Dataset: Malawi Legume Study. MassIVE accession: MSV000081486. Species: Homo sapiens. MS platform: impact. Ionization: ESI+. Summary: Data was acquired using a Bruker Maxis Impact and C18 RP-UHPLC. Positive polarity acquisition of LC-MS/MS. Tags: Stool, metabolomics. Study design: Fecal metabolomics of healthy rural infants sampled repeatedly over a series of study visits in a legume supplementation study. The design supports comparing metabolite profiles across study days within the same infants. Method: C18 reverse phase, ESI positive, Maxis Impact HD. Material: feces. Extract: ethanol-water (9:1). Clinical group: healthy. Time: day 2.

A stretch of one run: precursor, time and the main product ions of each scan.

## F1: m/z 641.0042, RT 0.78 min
111.045/9.12
271.930/7.86
284.117/7.23
287.954/7.23
291.975/9.44
334.048/10.69
364.975/6.92
389.831/6.92
397.005/7.55
458.331/7.23
482.133/7.23
484.768/7.55
509.455/11.63
530.933/9.12
540.001/8.81
548.189/13.21
583.049/8.81
602.022/37.43
603.022/12.57
604.018/7.23
622.019/9.44
641.000/100.00

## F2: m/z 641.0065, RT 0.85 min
127.058/11.65
154.080/14.56
227.949/13.59
248.886/11.16
271.942/14.07
309.951/11.16
336.956/16.02
354.080/11.65
358.997/13.59
359.034/11.16
365.654/11.65
382.988/15.54
413.114/12.13
470.467/15.05
491.577/13.11
519.951/12.13
540.074/15.05
582.012/16.50
602.018/44.17
617.976/17.48
622.041/15.54
641.001/100.00

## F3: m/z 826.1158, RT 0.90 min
146.061/9.45
150.063/3.52
179.147/4.39
188.069/28.69
203.052/7.47
205.094/24.39
206.093/5.60
245.931/3.74
291.937/4.83
357.022/3.96
419.979/4.50
540.014/6.70
558.031/5.27
569.886/3.41
621.965/5.05
622.028/100.00
622.969/4.06
623.031/8.68
623.073/5.38
644.002/4.72
705.977/5.27
775.516/3.52

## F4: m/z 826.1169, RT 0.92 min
146.062/6.74
186.966/2.85
188.069/37.38
189.069/5.79
203.051/13.48
205.094/19.82
206.092/3.41
269.932/7.50
290.926/3.41
291.969/3.32
457.988/3.51
475.994/5.41
477.984/5.12
511.532/3.60
540.004/8.92
558.016/5.03
622.029/100.00
623.033/15.94
624.034/3.70
644.015/4.36
685.027/2.94
706.534/3.41

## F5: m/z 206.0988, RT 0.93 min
115.054/4.03
118.066/8.40
132.078/3.65
143.070/2.83
144.079/8.72
146.059/32.35
147.062/3.24
159.091/5.97
170.058/3.95
188.069/100.00
189.072/16.53
206.102/2.38

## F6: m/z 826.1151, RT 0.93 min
132.081/2.55
146.059/6.43
188.069/27.00
189.077/3.41
205.093/21.06
206.097/5.03
249.901/2.94
289.943/3.64
291.934/3.25
325.839/3.25
331.952/2.86
391.972/2.79
413.982/3.64
415.964/3.02
455.985/6.43
540.006/8.44
621.936/3.71
622.028/100.00
623.029/18.65
644.009/12.70
650.526/2.94
711.109/2.63

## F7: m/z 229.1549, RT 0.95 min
81.074/5.55
86.098/87.50
107.083/3.76
112.073/3.94
116.039/5.90
116.070/94.09
120.013/5.01
120.081/3.76
124.082/6.98
130.044/4.11
159.969/4.83
163.931/3.94
181.950/12.34
183.017/3.76
186.941/7.15
193.927/5.37
205.077/4.47
205.979/8.41
214.108/4.29
217.107/4.83
219.015/5.01
229.151/100.00

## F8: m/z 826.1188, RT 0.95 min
146.060/5.22
147.060/2.86
188.068/17.08
189.069/2.93
205.069/4.22
205.096/19.95
270.967/2.43
272.996/2.57
289.942/6.08
339.923/2.36
357.237/2.36
393.972/5.15
411.088/2.36
421.961/2.57
540.001/6.36
604.711/2.43
622.028/100.00
622.952/3.72
623.033/19.52
624.037/2.93
644.006/2.72
747.032/3.22

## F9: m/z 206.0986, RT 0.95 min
115.055/3.78
118.065/12.67
119.067/2.23
130.064/2.80
132.077/3.38
142.065/2.38
143.072/2.88
144.080/10.27
146.059/44.75
147.062/2.63
159.091/10.04
170.058/5.11
188.069/100.00
189.073/16.78
190.080/2.75

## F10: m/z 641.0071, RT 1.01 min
247.072/24.27
253.995/29.13
273.077/24.27
309.886/23.30
351.952/30.10
372.959/23.30
410.887/27.17
421.923/35.91
455.982/59.23
537.134/26.22
539.994/37.87
540.398/24.27
545.548/28.15
563.950/28.15
581.971/28.15
585.615/44.65
602.015/56.30
603.005/31.08
617.958/26.22
619.972/25.24
637.970/45.63
641.007/100.00

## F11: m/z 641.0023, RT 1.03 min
192.999/10.98
247.931/16.08
288.931/10.20
288.978/9.02
309.953/11.37
333.670/9.80
342.159/8.63
348.905/9.02
359.033/9.41
455.973/9.41
486.827/10.98
497.992/9.41
499.989/9.02
522.938/9.02
528.605/9.41
552.711/8.63
559.632/10.20
562.005/10.98
582.017/22.35
602.027/67.43
631.921/14.12
641.000/100.00

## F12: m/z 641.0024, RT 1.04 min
80.043/15.64
158.077/13.96
206.928/14.53
268.912/11.18
290.918/12.85
307.957/12.29
331.935/13.96
362.960/24.02
393.959/21.79
398.964/11.73
522.006/12.85
528.857/11.73
562.007/17.87
602.028/63.13
602.210/12.29
606.179/15.64
619.949/13.40
622.022/17.87
626.205/12.29
637.783/17.87
637.987/11.73
641.009/100.00

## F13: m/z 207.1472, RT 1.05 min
84.961/3.49
89.107/3.78
106.038/4.37
118.060/2.33
118.924/3.35
120.078/3.35
125.990/3.78
129.996/4.08
131.016/6.55
136.071/4.95
143.995/4.37
147.029/4.95
147.060/7.14
148.071/3.64
149.057/3.06
151.089/4.95
184.973/3.35
189.073/5.68
190.122/91.26
191.127/13.68
192.961/2.76
207.147/100.00

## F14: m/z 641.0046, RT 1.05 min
162.964/20.72
206.952/29.74
207.017/20.72
208.960/25.22
212.067/27.03
224.905/20.72
254.928/34.23
270.964/23.43
373.963/30.64
378.761/26.12
393.968/30.64
413.386/22.52
452.865/27.93
469.193/33.33
470.859/28.83
481.990/25.22
513.752/28.83
539.974/38.75
541.408/40.55
582.025/29.74
602.018/46.85
641.007/100.00

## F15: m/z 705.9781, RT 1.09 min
126.045/7.74
131.002/9.45
298.964/8.31
343.238/8.59
343.903/7.17
365.135/7.17
371.067/8.31
435.984/8.02
467.235/7.45
476.017/8.02
518.009/8.31
538.014/11.75
544.118/11.46
544.497/8.02
602.019/22.06
603.036/11.75
622.029/14.33
640.999/10.60
644.010/100.00
645.014/20.35
686.975/8.02
705.976/46.41

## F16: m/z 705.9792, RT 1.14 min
84.958/5.06
211.066/6.68
331.002/4.86
331.226/5.26
393.974/5.47
397.729/5.26
410.896/6.07
455.990/6.48
520.981/6.68
575.027/6.48
582.023/6.88
602.028/13.96
623.015/6.07
643.781/7.69
644.011/100.00
645.051/7.89
646.004/11.54
652.584/5.06
665.975/6.07
685.036/5.06
704.388/5.06
705.985/20.04

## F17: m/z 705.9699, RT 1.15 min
84.913/3.61
96.037/2.96
162.002/3.50
185.948/3.72
205.089/3.07
302.952/3.61
331.044/3.07
391.106/3.40
393.130/3.07
418.436/2.96
424.741/3.50
460.185/3.29
582.014/4.82
589.560/3.83
602.023/12.60
603.022/3.61
618.876/3.40
622.021/6.57
624.283/3.18
644.012/100.00
645.006/20.37
687.982/3.61

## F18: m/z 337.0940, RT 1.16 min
74.936/13.60
130.065/100.00
140.998/17.61
151.094/15.20
167.859/25.60
175.025/15.20
182.962/23.21
192.088/24.80
214.902/16.00
240.946/17.61
243.225/23.21
281.309/24.80
294.709/17.61
331.221/32.81
335.059/16.00
335.216/17.61

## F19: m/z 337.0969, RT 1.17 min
130.068/100.00
133.085/35.11
135.065/43.87
162.083/35.11
192.074/40.36
192.107/89.51
233.028/36.84
242.034/29.84
267.172/40.36
289.047/56.15
293.187/40.36
316.091/29.84
335.017/33.35
335.145/33.35
335.211/50.88

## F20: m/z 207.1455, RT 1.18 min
91.057/18.18
92.059/3.66
105.033/3.53
114.918/4.34
117.994/2.98
125.987/3.12
136.077/5.43
137.077/3.26
140.889/2.85
148.076/5.70
149.056/3.66
162.007/5.70
163.006/4.48
167.013/4.07
178.042/2.58
179.032/2.44
190.122/86.18
191.016/2.85
191.130/3.53
195.044/3.66
204.007/2.71
207.147/100.00

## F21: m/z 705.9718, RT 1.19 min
233.071/4.64
266.979/4.64
288.703/7.60
289.001/4.27
351.960/4.64
392.958/5.94
395.692/4.64
477.019/5.57
478.854/4.82
483.031/4.45
495.047/4.64
517.136/4.27
518.003/5.19
523.519/5.75
582.000/10.76
602.029/12.43
612.117/5.38
622.019/4.64
641.003/7.42
644.005/100.00
645.010/13.73
657.990/8.35

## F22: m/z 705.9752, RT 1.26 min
169.958/5.86
246.916/5.40
250.928/5.63
251.935/6.76
391.448/5.63
393.975/7.21
398.797/5.40
408.924/6.76
415.025/6.08
417.940/7.66
429.027/7.89
503.216/5.40
529.012/5.86
539.990/6.76
582.028/9.69
602.019/17.57
622.021/14.64
643.898/5.40
644.009/100.00
644.995/7.21
653.954/9.01
705.985/58.11

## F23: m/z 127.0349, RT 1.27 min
81.032/3.57
83.051/5.67
84.046/10.50
84.962/51.90
85.016/5.25
85.969/4.41
86.018/4.20
98.993/4.62
100.074/6.09
102.970/17.22
105.031/4.20
109.028/9.88
115.016/6.09
120.024/4.20
127.037/100.00

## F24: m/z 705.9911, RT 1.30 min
284.342/4.78
295.073/4.97
304.073/6.12
329.007/5.35
335.708/5.93
377.866/4.78
391.944/4.97
439.137/4.97
499.992/5.55
546.185/4.78
552.997/6.88
562.191/6.50
571.512/6.50
582.013/5.16
601.964/5.74
622.022/8.61
624.689/7.07
637.767/4.59
644.013/100.00
644.903/4.78
645.010/13.00
645.988/4.59

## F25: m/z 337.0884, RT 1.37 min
151.097/33.84
163.140/27.96
180.105/23.54
182.082/26.48
188.916/29.42
194.938/61.80
202.976/39.72
231.067/36.76
233.000/48.56
236.085/26.48
259.100/29.42
265.243/38.24
266.093/26.48
268.940/26.48
292.899/30.90
294.234/30.90
294.888/38.24
295.226/32.36
299.027/26.48
300.146/52.96
330.922/27.96
331.226/100.00

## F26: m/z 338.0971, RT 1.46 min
174.051/45.47
206.124/54.57
226.996/63.64
230.039/70.48
254.007/43.20
256.864/63.64
257.042/50.00
269.133/100.00
273.039/52.27
287.067/59.11
302.006/54.57
313.198/54.57
320.285/65.91
322.956/68.18
331.220/43.20
334.381/70.48
335.196/36.38
336.185/45.47

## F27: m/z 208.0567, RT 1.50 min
97.992/5.68
101.977/5.94
125.987/11.08
139.136/7.03
143.999/7.84
162.054/100.00
163.056/9.46
168.012/10.81
169.064/7.57
171.006/8.92
181.981/13.24
184.974/5.40
185.048/9.19
186.964/13.24
187.010/6.49
189.014/5.68
190.048/36.77
190.130/7.84
191.119/6.22
203.073/6.22
204.958/6.49
208.060/21.35

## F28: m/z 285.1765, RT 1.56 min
95.086/4.58
96.045/4.81
98.106/5.26
142.120/100.00
143.124/4.81
145.122/5.95
167.051/4.35
168.154/8.24
175.903/7.32
182.952/6.63
209.179/4.35
226.009/5.26
229.153/5.26
230.993/5.72
252.942/4.58
255.089/7.55
261.025/5.49
263.002/5.26
267.096/5.04
275.127/9.16
283.168/5.49
285.173/22.19

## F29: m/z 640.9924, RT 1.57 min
183.145/12.87
226.955/12.87
234.905/14.86
286.988/11.39
339.962/15.85
372.457/10.89
396.796/10.89
412.957/11.88
428.948/15.85
436.963/11.88
479.978/11.88
481.009/12.38
482.922/12.38
515.344/17.32
562.000/22.77
582.028/11.39
602.021/100.00
603.015/18.81
605.219/12.38
622.124/12.38
627.505/11.39
631.003/17.32

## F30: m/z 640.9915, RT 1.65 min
232.105/22.30
247.930/22.30
289.939/19.01
345.037/29.74
426.391/35.54
429.192/20.66
455.980/24.78
467.895/19.83
481.161/19.01
481.981/23.97
502.991/26.44
520.051/23.13
536.060/19.01
539.840/22.30
542.513/20.66
547.651/31.40
582.011/74.35
600.781/21.49
602.024/100.00
622.026/29.74
631.517/22.30
637.983/23.13

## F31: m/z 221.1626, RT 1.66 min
84.962/5.09
90.961/5.39
90.983/6.88
109.101/7.48
131.004/8.08
161.093/5.09
165.008/7.78
172.094/5.39
174.006/10.18
193.021/6.88
197.009/8.39
198.962/15.27
204.147/5.99
205.138/6.88
211.209/4.79
217.016/8.08
221.162/100.00

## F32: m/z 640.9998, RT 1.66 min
126.044/42.84
196.964/61.90
240.941/41.26
255.087/44.45
274.944/46.03
311.983/38.10
313.137/41.26
330.781/42.84
429.210/41.26
437.964/41.26
509.207/41.26
524.140/44.45
552.176/38.10
559.349/44.45
562.009/42.84
582.049/52.39
601.938/38.10
602.029/100.00
603.050/85.68
618.975/44.45
623.039/76.19
637.970/44.45

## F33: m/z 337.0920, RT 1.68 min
99.045/32.11
100.078/27.17
113.132/29.63
130.064/100.00
163.115/30.88
177.001/22.23
188.900/23.46
224.099/29.63
229.156/24.69
234.067/25.92
244.133/28.40
275.933/38.27
291.150/30.88
299.785/34.56
313.202/27.17
318.829/23.46
321.060/40.75
335.230/34.56

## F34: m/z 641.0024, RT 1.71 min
168.164/9.25
207.967/8.95
248.917/7.46
289.944/6.87
290.924/7.46
308.029/10.15
308.937/8.65
313.213/10.15
336.938/7.46
398.954/11.05
537.142/9.85
539.999/17.31
542.025/14.62
555.215/7.46
559.924/9.25
565.973/10.45
579.832/8.06
581.845/7.46
601.963/9.85
602.022/64.16
603.021/10.45
641.005/100.00

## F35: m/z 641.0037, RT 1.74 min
125.994/12.85
219.020/16.66
246.917/11.90
274.906/12.38
335.956/11.43
337.067/17.61
342.130/11.90
349.009/12.38
358.935/14.28
371.957/15.23
404.452/14.76
443.983/16.19
463.163/11.90
468.927/12.38
476.007/11.43
483.043/14.76
525.219/11.90
582.022/19.04
583.299/15.23
602.019/73.34
617.964/14.76
641.005/100.00

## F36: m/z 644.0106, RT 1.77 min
120.977/1.35
186.961/1.18
212.913/2.11
257.030/1.18
328.009/1.31
329.009/2.15
349.898/1.26
369.035/1.22
371.959/2.07
387.910/1.39
397.013/1.60
453.315/1.22
562.016/1.22
590.675/1.35
591.065/1.22
596.799/1.43
602.015/6.54
622.015/1.39
637.901/1.77
641.006/17.96
641.504/6.70
644.008/100.00

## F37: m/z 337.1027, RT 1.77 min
93.033/4.82
126.055/4.08
146.059/5.01
170.052/2.97
203.030/4.08
231.889/3.15
237.024/4.64
277.116/3.90
310.929/3.90
314.818/3.34
315.020/5.19
329.651/6.30
335.310/3.52
337.101/100.00

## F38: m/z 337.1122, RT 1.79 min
100.076/38.82
146.061/37.32
154.981/32.85
170.857/50.75
191.034/47.75
192.887/32.85
211.102/26.86
239.932/43.29
259.107/26.86
261.023/31.35
261.108/40.29
286.044/32.85
295.192/100.00
314.198/34.32
329.383/41.79
330.906/38.82
331.212/40.29
335.165/52.22

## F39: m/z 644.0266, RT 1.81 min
129.103/11.65
139.041/11.65
146.061/12.40
203.971/12.40
337.092/10.52
349.184/11.28
352.949/10.52
399.115/10.90
463.280/12.78
501.885/11.28
542.778/17.29
562.004/12.40
563.008/12.78
582.023/15.41
594.774/11.65
601.982/11.65
602.024/76.69
603.034/15.03
622.037/13.15
641.008/100.00
641.224/14.66
641.493/23.67

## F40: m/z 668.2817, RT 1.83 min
126.054/12.57
130.064/17.25
186.078/7.89
188.063/9.36
260.099/7.89
261.107/8.77
285.069/10.24
302.113/18.71
319.139/8.18
347.984/8.77
359.093/8.18
413.973/8.18
424.973/8.18
475.062/9.36
500.045/9.06
519.986/8.48
522.214/20.76
523.223/11.69
539.994/8.77
622.028/100.00
623.028/14.62
668.278/30.13

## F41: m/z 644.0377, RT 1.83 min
203.040/18.07
206.979/18.07
249.045/16.86
289.060/20.48
341.236/19.88
347.139/22.29
375.955/16.26
429.680/18.67
448.859/17.47
456.696/18.67
469.890/18.67
481.144/16.86
518.016/20.48
526.281/21.68
582.022/24.70
602.025/100.00
605.000/20.48
613.233/20.48
641.003/90.36
641.331/21.68
641.510/39.77
642.010/19.27

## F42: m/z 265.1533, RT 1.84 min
104.054/8.07
117.073/7.14
119.045/7.14
120.082/8.07
145.029/28.56
154.973/6.83
166.083/7.14
176.065/10.87
177.053/100.00
178.056/10.56
181.023/12.11
192.100/11.80
213.975/10.25
225.001/7.45
231.006/13.35
235.010/8.39
237.024/9.94
242.871/6.83
246.182/10.25
248.119/16.46
252.077/10.56
265.152/76.71

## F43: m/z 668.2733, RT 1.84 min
84.048/10.97
121.997/12.23
188.066/12.23
204.083/25.07
205.086/13.48
239.082/10.35
243.076/11.29
260.106/10.03
269.936/12.23
303.116/13.79
319.141/32.59
340.156/15.05
365.070/11.60
434.450/10.35
522.211/40.14
523.224/28.83
539.991/14.11
622.031/100.00
623.032/24.45
641.023/11.60
658.008/11.60
668.283/22.25

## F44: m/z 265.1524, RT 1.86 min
116.072/11.84
121.082/6.80
127.090/6.05
129.066/6.05
134.985/6.30
140.898/5.54
145.029/12.34
166.081/16.63
169.937/5.04
177.052/100.00
178.057/5.29
189.087/6.05
192.085/16.63
204.991/6.80
209.063/5.29
211.007/5.04
216.013/5.29
218.844/10.83
233.060/8.31
249.130/8.81
262.934/5.29
265.151/88.92

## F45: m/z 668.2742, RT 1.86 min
138.051/8.35
188.066/9.39
205.092/7.10
215.082/7.51
221.111/7.31
261.103/6.05
286.084/6.26
302.060/7.10
302.112/15.87
319.140/18.16
370.017/7.10
371.020/6.89
521.091/7.51
522.219/21.29
539.997/8.14
601.195/7.93
602.023/11.27
621.865/6.26
621.924/10.44
622.033/100.00
623.018/7.10
668.265/21.92

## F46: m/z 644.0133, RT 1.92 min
138.052/3.42
144.006/3.20
233.954/2.78
255.948/3.52
294.203/2.67
309.956/2.67
320.107/2.78
331.181/3.52
336.095/3.20
354.849/2.99
388.914/2.78
394.713/2.78
426.307/2.99
549.656/3.42
579.178/2.88
582.962/3.85
602.027/15.28
623.045/4.27
641.001/12.18
641.513/8.54
641.568/4.81
644.010/100.00

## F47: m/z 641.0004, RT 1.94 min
221.933/12.30
288.982/13.84
313.064/13.33
330.067/15.89
353.151/15.89
391.967/14.87
414.822/12.82
415.943/16.92
422.341/15.38
476.083/15.38
519.999/17.43
521.387/13.84
568.969/13.84
582.028/16.41
590.693/12.82
601.959/18.46
602.024/68.21
603.026/13.33
603.481/19.48
604.019/18.97
631.502/26.15
641.004/100.00

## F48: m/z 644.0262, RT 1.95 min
282.945/17.44
297.098/17.44
308.004/26.85
371.964/21.47
382.755/20.13
405.142/20.13
454.922/23.49
518.004/22.14
528.189/22.82
563.951/24.82
569.781/18.12
585.731/20.13
602.022/90.56
602.391/20.79
603.009/26.17
604.036/20.13
622.078/20.13
637.978/22.14
641.006/100.00
641.100/24.15
641.530/47.62
642.009/44.29

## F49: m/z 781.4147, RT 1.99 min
157.047/9.32
169.097/25.42
182.096/9.75
187.106/23.30
188.109/13.13
199.107/16.53
263.033/6.57
319.903/7.20
355.195/27.32
366.162/6.99
367.202/10.38
368.199/11.23
368.978/7.42
553.287/8.69
575.082/9.11
622.035/12.29
637.141/7.42
694.505/6.99
722.986/7.42
761.934/6.78
768.672/7.63
781.409/100.00

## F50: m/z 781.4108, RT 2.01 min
157.050/5.08
168.072/6.73
169.098/13.31
171.112/8.52
181.102/6.58
187.105/32.89
188.110/7.18
199.108/19.29
280.127/6.13
325.908/5.23
355.196/15.99
356.203/7.92
367.196/25.56
427.217/7.62
535.252/5.38
553.307/13.45
554.306/8.82
622.026/6.58
671.776/5.23
675.039/5.68
705.985/6.13
781.405/100.00

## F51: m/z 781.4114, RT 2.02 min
141.102/9.63
153.101/6.14
169.095/5.72
171.110/11.44
181.095/13.53
186.071/8.79
187.106/50.63
199.106/23.29
201.127/5.72
229.118/21.48
258.141/9.63
355.197/30.40
367.195/21.90
368.198/5.72
455.438/6.56
553.314/7.95
554.323/8.79
595.305/9.20
622.025/5.16
622.951/5.16
682.340/6.41
781.411/100.00

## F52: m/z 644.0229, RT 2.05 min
185.132/9.57
198.078/8.70
230.926/10.14
292.963/8.70
321.859/9.28
330.946/9.28
447.041/8.99
457.185/9.28
495.702/10.73
514.138/8.40
516.035/8.70
560.158/10.73
581.969/8.40
582.013/16.24
596.674/11.02
602.024/72.17
614.720/11.88
630.994/8.40
641.000/100.00
641.508/54.49
642.014/18.85
642.129/8.70

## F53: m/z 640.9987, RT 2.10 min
100.079/10.16
147.012/6.62
171.111/6.18
288.995/8.39
314.170/9.71
315.170/7.95
349.065/8.83
402.899/7.29
411.836/6.18
413.974/6.62
416.225/7.29
448.160/6.62
465.183/7.06
471.108/10.60
498.916/6.18
601.841/7.29
601.913/7.06
602.023/36.65
617.980/13.02
619.049/6.62
629.533/7.73
641.002/100.00

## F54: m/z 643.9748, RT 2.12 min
193.987/17.69
199.106/23.01
226.977/13.27
270.935/11.95
298.985/11.95
304.114/14.15
314.170/36.73
371.968/13.72
427.899/11.95
451.491/19.02
451.921/12.39
456.961/13.72
493.946/12.83
541.111/12.39
582.029/13.27
602.025/100.00
617.078/14.15
622.038/13.27
637.956/13.27
640.996/80.99
641.502/30.09
642.334/15.48

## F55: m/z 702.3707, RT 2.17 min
186.072/11.78
204.088/20.54
219.096/20.24
227.098/19.93
316.118/10.88
316.147/19.64
317.154/9.97
395.061/10.88
417.194/14.20
421.089/9.97
475.000/10.88
519.494/11.18
524.607/9.67
601.634/10.88
602.022/14.50
612.046/9.97
629.593/12.38
643.955/12.68
644.007/100.00
645.012/26.88
655.113/10.27
702.366/33.84

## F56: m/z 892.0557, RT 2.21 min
116.028/3.45
144.060/2.96
156.009/29.88
241.935/4.44
271.030/66.46
272.033/9.96
273.027/3.25
310.871/2.96
332.974/3.45
355.267/3.06
407.959/3.25
455.974/3.75
477.993/3.06
485.825/3.35
539.995/7.20
558.018/9.17
580.882/3.06
597.643/3.06
622.027/100.00
623.036/12.33
696.254/2.96
724.296/3.65

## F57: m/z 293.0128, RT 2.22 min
110.060/6.51
111.045/5.96
115.085/6.23
120.077/5.69
124.086/5.69
127.095/8.94
130.089/9.75
136.041/5.69
144.061/6.23
155.024/6.23
158.009/6.77
180.011/10.57
184.864/4.88
195.061/5.42
203.005/4.88
224.026/9.48
228.849/6.77
248.074/7.86
252.976/8.67
269.001/5.15
270.885/5.42
293.011/100.00

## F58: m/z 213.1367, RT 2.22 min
79.053/2.92
102.971/3.43
105.071/58.50
106.071/8.92
125.986/2.92
138.067/4.29
143.994/8.58
150.062/4.63
163.005/3.95
194.045/6.69
195.117/3.43
203.015/3.95
205.051/4.80
213.136/100.00

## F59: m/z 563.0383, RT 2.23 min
120.079/2.35
156.011/6.24
168.060/2.11
206.070/2.35
225.125/3.24
252.128/2.43
271.029/10.46
293.010/100.00
294.012/12.72
295.008/11.99
296.012/3.24
296.113/2.84
297.171/2.43
311.023/7.54
344.999/5.35
363.010/4.94
371.916/2.19
393.279/2.27
415.189/3.00
487.143/2.35
505.415/2.43
559.018/2.19

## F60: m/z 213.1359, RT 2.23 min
84.960/5.07
105.038/5.91
105.070/67.63
118.085/6.48
128.106/9.58
135.946/5.07
143.995/5.63
155.067/7.60
156.007/4.51
156.971/6.76
162.000/5.91
162.021/10.42
171.064/9.30
180.975/5.63
191.018/6.20
195.948/9.01
196.920/6.48
213.137/100.00

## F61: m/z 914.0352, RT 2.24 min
293.011/100.00
294.016/14.51
295.013/6.86
311.030/12.60
342.930/5.42
400.995/5.26
420.109/6.22
499.453/5.74
568.076/5.74
597.005/5.26
604.923/5.10
609.112/5.26
643.970/9.25
644.001/10.69
646.032/5.10
646.231/6.38
658.421/5.26
673.685/5.10
738.900/5.10
754.293/5.26
779.243/5.58
855.562/5.26

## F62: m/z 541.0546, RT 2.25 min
116.031/9.84
138.058/9.84
156.010/100.00
158.010/13.11
195.108/9.84
213.123/10.49
220.010/9.18
253.036/9.84
269.176/10.16
271.030/95.75
272.037/23.61
273.025/20.32
293.009/9.18
294.006/9.84
296.089/10.49
356.138/11.47
399.466/10.49
425.056/9.18
428.081/9.51
476.185/11.80
526.192/10.16
535.939/10.16

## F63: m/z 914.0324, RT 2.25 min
121.024/6.62
271.024/7.69
292.972/8.12
293.009/100.00
294.014/10.47
295.015/6.41
311.019/22.44
331.053/5.77
389.079/5.77
425.068/7.69
469.423/5.77
543.036/7.05
562.151/6.84
592.942/5.98
596.431/7.05
601.755/6.20
622.025/10.68
646.021/7.26
651.165/8.12
678.099/6.84
710.981/5.98
722.430/6.20
